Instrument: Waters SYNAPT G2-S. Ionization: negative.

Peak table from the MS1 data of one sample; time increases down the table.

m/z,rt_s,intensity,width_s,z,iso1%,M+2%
323.220,718,6.8e2,3,-,-,-
666.599,718,6.2e2,8,-,-,-
421.270,718,5.4e2,7,-,-,-
880.501,718,5.3e2,7,-,-,-
910.551,718,5.2e2,19,-,-,-
297.244,718,5.0e2,19,-,-,-
888.676,718,4.9e2,11,1,48,-
666.637,718,4.9e2,6,-,-,-
802.572,718,4.8e2,4,-,-,-
779.583,720,7.1e2,5,-,-,-
820.509,720,6.1e2,9,1,37,-
357.279,721,2.7e3,6,1,24,-
284.264,721,7.2e2,9,-,-,-
805.598,721,6.3e2,10,-,-,-
830.523,721,4.9e2,9,-,-,-
331.264,722,2.5e3,3,-,-,-
640.497,722,9.7e2,11,-,-,-
790.543,722,6.3e2,12,-,-,-
800.550,722,6.1e2,14,-,-,-
832.514,722,5.6e2,10,-,-,-
800.579,724,5.2e2,9,-,-,-
136.892,725,1.0e3,23,-,-,-
840.464,725,6.1e2,18,-,-,-
564.402,727,2.9e3,8,-,-,-
639.493,727,2.3e3,13,-,-,-
307.264,727,1.9e3,4,-,-,-
849.451,727,1.2e3,21,-,-,-
796.516,727,8.9e2,9,-,-,-
690.507,727,5.8e2,10,-,-,-
712.489,727,5.2e2,16,-,-,-
413.361,727,4.7e2,8,-,-,-
733.492,727,4.3e2,10,-,-,-
773.530,728,3.3e3,11,-,-,-
702.541,728,3.0e3,10,1,46,15
303.233,728,2.7e3,10,1,28,-
728.556,728,1.9e3,10,1,57,19
888.560,728,1.5e3,16,1,21,-
874.466,728,1.4e3,14,1,57,-
714.505,728,1.4e3,11,1,48,-
371.279,728,1.4e3,8,-,-,-
844.497,728,1.2e3,18,-,-,-
858.517,728,1.2e3,10,-,-,-
830.513,728,1.2e3,8,1,54,-
741.523,728,1.2e3,9,-,-,-
851.468,728,1.2e3,13,1,40,-
816.447,728,1.1e3,12,-,-,-
797.525,728,1.0e3,6,1,70,-
817.498,728,9.5e2,22,1,40,-
848.524,728,9.0e2,15,1,40,-
601.204,728,8.8e2,16,1,45,-
909.545,728,8.1e2,19,-,-,-
760.490,728,7.8e2,8,1,63,-
796.507,728,7.0e2,14,1,51,-
327.232,728,7.0e2,12,-,-,-
770.496,728,7.0e2,8,-,-,-
737.483,728,6.8e2,9,-,-,-
656.573,728,6.7e2,10,-,-,-
894.489,728,6.7e2,9,-,-,-
756.552,728,6.0e2,17,-,-,-
452.277,728,5.8e2,13,-,-,-
809.515,728,5.7e2,9,-,-,-
372.282,728,5.7e2,7,-,-,-
892.473,728,5.7e2,11,-,-,-
733.500,728,5.6e2,10,-,-,-
734.506,728,5.6e2,10,-,-,-
780.554,728,5.5e2,25,1,41,-
395.352,728,5.4e2,5,-,-,-
901.541,728,5.3e2,15,-,-,-
869.495,728,5.3e2,9,-,-,-
880.506,728,5.2e2,9,-,-,-
878.646,728,5.1e2,8,-,-,-
791.484,728,5.0e2,11,-,-,-
329.248,728,4.8e2,4,-,-,-
806.506,728,4.8e2,13,-,-,-
804.486,728,4.7e2,7,-,-,-
847.517,728,4.6e2,36,-,-,-
879.504,728,4.5e2,16,-,-,-
114.934,728,4.4e2,14,-,-,-
761.521,728,4.4e2,13,-,-,-
528.308,729,3.6e3,10,1,31,-
794.565,729,3.4e3,11,1,59,22
283.264,729,3.0e3,7,1,22,-
883.528,729,2.0e3,8,-,-,-
745.500,729,1.8e3,20,-,-,-
828.496,729,1.7e3,18,1,38,-
811.528,729,1.6e3,10,1,40,-
736.490,729,1.6e3,10,1,54,-
790.532,729,1.4e3,9,1,47,-
700.525,729,1.2e3,10,1,50,-
820.517,729,1.1e3,8,-,-,-
794.504,729,1.0e3,15,-,-,-
802.569,729,1.0e3,4,1,36,-
786.500,729,1.0e3,6,1,28,-
117.929,729,1.0e3,22,-,-,-
821.524,729,9.9e2,8,1,32,-
789.514,729,9.4e2,19,-,-,-
824.441,729,8.4e2,22,-,-,-
812.503,729,8.4e2,8,1,52,-
450.261,729,8.1e2,11,-,-,-
878.485,729,7.5e2,10,-,-,-
684.598,729,6.9e2,11,1,41,-
911.559,729,6.8e2,13,-,-,-
846.492,729,6.5e2,10,-,-,-
688.489,729,6.2e2,13,1,61,-
799.541,729,6.1e2,9,-,-,-
464.313,729,5.7e2,11,-,-,-
702.614,729,5.5e2,17,-,-,-
529.280,729,5.2e2,8,-,-,-
730.536,729,4.9e2,12,-,-,-
894.479,729,4.8e2,9,-,-,-
676.526,729,4.8e2,14,-,-,-
824.538,729,4.6e2,20,-,-,-
871.536,729,4.6e2,16,-,-,-
703.616,729,4.6e2,9,-,-,-
837.548,729,4.5e2,15,-,-,-
904.589,729,4.5e2,15,1,77,-
856.529,729,4.5e2,9,-,-,-
865.503,729,4.4e2,21,1,60,-
840.481,729,4.4e2,10,-,-,-
696.494,729,4.4e2,7,1,62,-
790.502,729,4.3e2,11,-,-,-
526.292,730,4.1e3,10,1,30,-
844.474,730,4.0e3,9,1,37,15
780.585,730,2.1e3,9,1,40,-
852.486,730,1.6e3,11,-,-,-
859.528,730,1.5e3,10,1,67,-
726.541,730,1.3e3,9,1,45,-
99.926,730,1.2e3,24,-,-,-
802.469,730,1.0e3,9,1,31,-
279.232,730,8.6e2,9,-,-,-
846.433,730,8.4e2,14,-,-,-
837.533,730,8.1e2,7,-,-,-
565.405,730,7.9e2,11,-,-,-
814.520,730,7.6e2,8,1,42,-
761.531,730,7.5e2,13,-,-,-
826.485,730,7.4e2,8,-,-,-
772.582,730,6.7e2,10,-,-,-
869.524,730,6.5e2,11,-,-,-
736.526,730,6.1e2,10,-,-,-
483.277,730,5.9e2,4,-,-,-
832.528,730,5.4e2,12,-,-,-
854.489,730,5.2e2,6,1,79,-
820.583,730,4.6e2,9,-,-,-
782.498,730,4.5e2,20,-,-,-
692.463,731,9.8e2,10,-,-,-
760.526,731,8.4e2,9,-,-,-
841.503,731,8.1e2,12,1,61,-
693.467,731,7.2e2,9,-,-,-
758.496,731,6.2e2,18,-,-,-
817.448,731,5.9e2,12,-,-,-
870.486,731,5.7e2,23,-,-,-
694.478,731,5.5e2,6,-,-,-
706.481,731,5.1e2,23,-,-,-
854.508,731,4.9e2,24,-,-,-
807.505,731,4.5e2,9,-,-,-
598.186,731,4.3e2,13,-,-,-
715.510,732,5.0e2,5,-,-,-
433.331,733,7.9e2,4,-,-,-
765.530,735,4.3e2,12,-,-,-
832.490,739,8.5e2,8,1,77,-
732.560,740,2.4e3,8,1,41,-
269.249,740,1.0e3,4,-,-,-
796.561,740,7.8e2,8,1,54,-
425.363,740,6.5e2,9,-,-,-
770.536,740,5.4e2,9,-,-,-
832.481,741,8.0e2,9,1,82,-
760.590,742,8.2e2,9,-,-,-
295.263,742,5.2e2,4,-,-,-
805.575,743,4.8e2,14,-,-,-
423.348,744,1.1e3,5,-,-,-
795.551,744,5.7e2,7,-,-,-
796.571,744,4.9e2,7,-,-,-
874.470,745,5.7e2,13,-,-,-
810.511,745,5.0e2,11,-,-,-
850.455,746,4.8e2,9,-,-,-
397.332,747,1.3e3,6,1,34,-
478.330,747,9.8e2,14,1,33,-
355.321,747,7.2e2,6,-,-,-
876.486,747,6.9e2,10,-,-,-
844.501,747,4.3e2,12,-,-,-
819.509,748,6.9e2,18,-,-,-
297.243,748,6.4e2,9,-,-,-
299.258,748,6.2e2,6,-,-,-
740.528,748,4.9e2,12,-,-,-
844.690,748,4.3e2,7,-,-,-
779.581,750,6.0e2,15,-,-,-
806.594,750,5.9e2,9,-,-,-
772.510,751,4.6e2,9,-,-,-
536.503,752,3.9e3,10,1,48,8
636.428,752,1.4e3,11,1,55,-
780.581,753,8.0e2,10,-,-,-
723.496,754,9.1e2,15,-,-,-
599.500,754,6.6e2,7,1,50,-
851.478,755,4.4e2,10,-,-,-
341.269,756,8.6e2,5,1,14,-
554.513,757,1.1e3,6,1,36,-
590.490,757,7.8e2,11,1,38,34
790.533,759,9.8e2,18,1,49,-
836.540,759,9.3e2,22,-,-,-
850.456,759,7.3e2,6,-,-,-
765.509,762,6.9e2,3,-,-,-
786.500,762,4.8e2,13,1,67,-
734.509,762,4.6e2,19,1,48,-
737.494,762,4.3e2,26,-,-,-
745.554,763,3.7e3,10,1,26,-
752.555,763,3.3e3,22,1,42,30
804.583,763,2.5e3,26,1,51,24
844.686,763,1.8e3,5,1,45,-
353.305,763,1.5e3,6,-,-,-
409.311,763,1.4e3,5,-,-,-
780.585,763,1.2e3,12,1,43,-
694.632,763,1.0e3,6,1,42,-
772.522,763,9.5e2,9,-,-,-
890.689,763,9.1e2,13,1,63,-
700.528,763,8.2e2,6,-,-,-
738.506,763,7.8e2,8,-,-,-
694.479,763,7.8e2,7,-,-,-
726.543,763,7.2e2,19,-,-,-
626.571,763,6.6e2,3,-,-,-
520.375,763,6.6e2,21,1,39,-
720.495,763,6.5e2,5,-,-,-
450.262,763,6.1e2,15,-,-,-
381.193,763,5.9e2,4,-,-,-
721.495,763,5.9e2,12,-,-,-
452.275,763,5.3e2,14,-,-,-
608.523,763,5.2e2,6,-,-,-
688.489,763,5.1e2,8,-,-,-
796.509,763,4.6e2,11,-,-,-
160.936,763,4.5e2,10,-,-,-
716.521,764,3.8e3,39,1,43,23
792.550,764,2.9e3,36,1,51,-
777.559,764,2.5e3,22,-,-,-
764.521,764,2.2e3,11,-,-,-
702.542,764,1.3e3,10,1,45,-
728.558,764,1.2e3,17,-,-,-
762.504,764,9.9e2,5,1,66,-
341.269,764,9.6e2,5,-,-,-
771.515,764,9.4e2,7,-,-,-
816.654,764,9.3e2,5,1,31,-
880.658,764,7.3e2,6,1,54,37
819.514,764,7.1e2,11,-,-,-
527.298,764,6.4e2,7,-,-,-
422.229,764,6.3e2,12,-,-,-
452.279,764,6.3e2,23,-,-,-
832.525,764,6.2e2,7,-,-,-
477.245,764,6.1e2,24,-,-,-
822.438,764,6.0e2,15,-,-,-
808.513,764,5.7e2,5,-,-,-
295.158,764,5.7e2,16,-,-,-
680.620,764,4.8e2,5,-,-,-
828.503,764,4.6e2,16,1,75,-
726.536,764,4.6e2,19,-,-,-
788.509,764,4.3e2,5,-,-,-
760.525,765,6.4e2,6,1,49,-
279.232,765,6.0e2,7,-,-,-
853.484,765,5.3e2,14,-,-,-
833.515,765,5.3e2,17,-,-,-
728.547,765,5.0e2,12,-,-,-
379.321,766,1.6e3,5,-,-,-
752.519,766,4.3e2,18,1,53,-
601.208,767,6.0e2,12,-,-,-
828.489,767,5.8e2,10,-,-,-
852.466,767,4.8e2,17,-,-,-
944.610,767,4.7e2,29,-,-,-
359.153,769,9.4e2,5,-,-,-
427.215,769,7.3e2,5,-,-,-
854.593,769,7.3e2,28,-,-,-
883.532,769,5.3e2,22,-,-,-
875.473,769,5.0e2,11,-,-,-
564.535,770,5.9e2,10,1,32,-
907.681,770,4.9e2,17,1,66,-
802.571,770,4.2e2,35,-,-,-
611.542,771,6.6e2,14,-,-,-
664.458,771,5.1e2,14,1,54,-
600.512,772,1.4e3,12,1,45,46
746.500,772,8.1e2,6,-,-,-
610.540,775,1.7e3,12,-,-,-
627.530,775,4.3e2,13,-,-,-
255.232,776,8.6e2,5,-,-,-
841.451,776,4.4e2,25,-,-,-
859.529,776,4.4e2,45,-,-,-
852.482,777,8.1e2,12,-,-,-
723.502,777,7.5e2,6,-,-,-
480.308,777,4.4e2,18,-,-,-
598.502,779,5.0e2,8,-,-,-
652.424,779,4.5e2,9,-,-,-
812.509,779,4.2e2,41,-,-,-
552.499,780,1.6e3,7,1,35,-
653.509,780,1.5e3,12,1,46,12
615.494,780,5.2e2,10,-,-,-
568.493,780,4.6e2,9,1,38,-
588.474,781,1.6e3,9,1,48,-
738.510,781,6.2e2,14,-,-,-
811.526,781,6.2e2,9,-,-,-
474.288,781,4.8e2,5,-,-,-
852.470,781,4.5e2,17,-,-,-
483.277,782,1.2e3,7,1,34,-
850.471,782,1.0e3,8,-,-,-
795.579,782,4.6e2,26,-,-,-
714.505,783,2.1e3,37,1,51,-
741.521,783,1.1e3,12,-,-,-
723.516,783,6.9e2,11,1,53,25
869.476,783,6.4e2,16,-,-,-
718.540,783,4.4e2,12,-,-,-
740.520,784,2.6e3,40,1,42,-
744.495,784,7.6e2,28,-,-,-
790.536,786,4.2e3,35,1,51,-
700.525,786,5.5e2,23,-,-,-
786.502,786,5.2e2,12,-,-,-
684.605,787,1.0e3,26,1,37,38
779.575,787,7.8e2,22,-,-,-
100.934,788,1.6e3,44,-,-,-
367.321,788,7.0e2,4,-,-,-
213.015,788,5.9e2,9,-,-,-
864.449,788,5.4e2,21,-,-,-
723.503,789,8.3e2,8,-,-,-
341.306,789,7.6e2,7,-,-,-
508.341,789,7.4e2,13,-,-,-
502.281,790,1.0e3,12,-,-,-
848.450,792,6.1e2,6,-,-,-
815.477,794,6.1e2,13,-,-,-
251.135,795,5.5e2,5,-,-,-
714.549,796,1.5e3,8,1,63,21
760.554,796,8.3e2,7,1,44,-
411.383,796,4.3e2,8,-,-,-
814.474,798,1.0e3,7,-,-,-
746.510,799,3.7e3,24,-,-,-
369.301,799,7.5e2,5,-,-,-
149.995,800,1.0e3,6,-,-,-
411.347,800,7.9e2,5,-,-,-
327.290,800,4.8e2,6,-,-,-
799.591,800,4.7e2,8,-,-,-
367.359,801,9.2e2,6,-,-,-
97.934,802,2.2e3,6,-,-,-
139.929,802,1.9e3,5,-,-,-
143.922,802,1.7e3,4,-,-,-
692.617,802,1.5e3,9,-,-,-
196.984,802,1.4e3,4,-,-,-
435.204,802,7.5e2,4,-,-,-
661.437,803,3.5e3,16,1,51,-
723.494,803,2.7e3,6,1,50,-
773.530,803,2.3e3,9,-,-,-
745.499,803,1.8e3,8,-,-,-
772.521,803,1.5e3,10,-,-,-
235.101,803,1.4e3,4,-,-,-
771.515,803,1.3e3,8,-,-,-
867.515,803,1.1e3,7,-,-,-
738.505,803,1.0e3,8,-,-,-
96.960,803,1.0e3,4,-,-,-
802.472,803,8.8e2,7,-,-,-
671.464,803,8.4e2,5,-,-,-
840.467,803,5.7e2,9,-,-,-
746.547,803,4.5e2,18,-,-,-
873.457,804,4.0e3,5,-,-,-
305.215,804,3.8e3,6,1,30,-
794.505,804,3.8e3,8,1,49,-
875.469,804,3.7e3,6,-,-,-
874.463,804,3.7e3,4,-,-,-
926.517,804,3.6e3,4,1,45,-
872.449,804,3.1e3,5,-,-,-
473.282,804,3.0e3,7,1,46,-
904.522,804,2.4e3,6,-,-,-
865.499,804,2.3e3,7,1,46,-
816.443,804,2.3e3,7,1,59,33
682.588,804,2.0e3,7,-,-,-
864.448,804,2.0e3,6,-,-,-
840.445,804,1.9e3,8,-,-,-
814.428,804,1.6e3,6,1,70,-
819.511,804,1.5e3,7,1,46,30
880.508,804,1.5e3,6,-,-,-
822.433,804,1.4e3,5,1,61,-
929.599,804,1.4e3,5,1,52,-
303.199,804,1.0e3,5,-,-,-
817.498,804,9.4e2,8,-,-,-
684.606,804,9.1e2,9,-,-,-
680.572,804,9.0e2,7,-,-,-
463.288,804,7.1e2,9,-,-,-
684.590,804,6.9e2,7,-,-,-
844.543,804,6.4e2,11,-,-,-
916.518,804,6.0e2,11,-,-,-
451.316,804,5.9e2,8,-,-,-
423.286,804,5.8e2,7,-,-,-
888.476,804,5.8e2,6,-,-,-
828.479,804,4.9e2,6,-,-,-
808.549,804,4.7e2,8,-,-,-
765.503,804,4.5e2,8,-,-,-
277.184,805,3.7e3,6,-,-,-
876.499,805,3.6e3,4,1,72,90
291.199,805,3.3e3,6,-,-,-
898.488,805,2.8e3,4,1,56,-
135.895,805,2.8e3,5,-,-,-
628.231,805,2.3e3,7,1,39,-
114.934,805,2.3e3,4,-,-,-
419.255,805,1.8e3,7,-,-,-
118.927,805,1.6e3,4,-,-,-
795.568,805,1.4e3,8,-,-,-
820.558,805,1.3e3,4,-,-,-
891.475,805,1.2e3,8,-,-,-
132.900,805,1.1e3,3,-,-,-
598.210,805,1.1e3,4,-,-,-
